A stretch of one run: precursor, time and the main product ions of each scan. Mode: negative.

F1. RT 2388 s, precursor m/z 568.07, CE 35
Peak m/z	rel_int [%]
206.97	24
304.07	18
347.79	100
369.10	3
414.58	3
498.92	3
500.37	5
509.08	3
510.98	3
521.15	5
521.81	5
523.35	4
524.30	5
530.08	3

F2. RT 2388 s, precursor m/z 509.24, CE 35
Peak m/z	rel_int [%]
312.13	9
347.16	100
348.08	20
389.08	12
449.01	2
460.19	4
462.19	3
463.95	6

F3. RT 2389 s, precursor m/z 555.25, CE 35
Peak m/z	rel_int [%]
325.20	10
349.10	13
350.31	8
362.94	7
418.61	31
419.71	6
467.83	9
486.98	11
498.93	16
507.93	37
509.08	100
530.59	8
533.88	10
535.27	8

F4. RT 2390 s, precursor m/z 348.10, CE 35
Peak m/z	rel_int [%]
206.98	100
207.99	4
278.83	2
290.84	24
304.03	95
305.08	7

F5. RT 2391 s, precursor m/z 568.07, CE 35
Peak m/z	rel_int [%]
207.00	20
218.90	4
304.12	19
322.93	3
347.82	100
348.83	6
432.86	3
498.99	2
500.76	6
509.02	7
521.16	4
521.94	4
523.11	3

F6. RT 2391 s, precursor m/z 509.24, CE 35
Peak m/z	rel_int [%]
312.01	12
313.20	4
347.18	100
348.23	14
389.18	8
390.16	4
450.89	3
451.59	3
460.15	8
462.90	2
464.03	8

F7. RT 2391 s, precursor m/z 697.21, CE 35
Peak m/z	rel_int [%]
207.04	22
219.15	19
304.12	21
347.90	100
494.31	21
538.23	50
593.06	50
599.34	96
600.47	49
620.09	63
628.69	26
640.65	46
650.33	18
653.02	55

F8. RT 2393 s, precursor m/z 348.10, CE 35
Peak m/z	rel_int [%]
206.94	100
207.93	5
278.85	3
290.82	24
304.01	97
305.09	7

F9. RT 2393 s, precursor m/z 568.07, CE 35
Peak m/z	rel_int [%]
207.07	16
218.90	4
304.11	6
322.95	3
347.80	100
348.56	3
430.79	3
498.65	2
500.77	2
508.38	3
509.26	3
511.08	3
520.62	8
521.66	4

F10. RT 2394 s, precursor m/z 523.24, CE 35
Peak m/z	rel_int [%]
278.89	2
446.18	2
456.00	2
464.90	25
466.07	6
466.76	26
477.10	100
478.10	4

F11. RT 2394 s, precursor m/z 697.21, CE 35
Peak m/z	rel_int [%]
303.97	26
347.95	76
494.09	17
537.94	33
593.01	78
599.38	100
600.44	27
601.38	18
618.96	47
620.13	18
627.54	17
638.52	18
640.75	32
653.21	28

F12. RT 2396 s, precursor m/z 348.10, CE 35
Peak m/z	rel_int [%]
207.01	100
208.12	3
278.93	3
290.92	23
304.00	98
305.02	5

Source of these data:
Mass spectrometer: Thermo Scientific LTQ FT
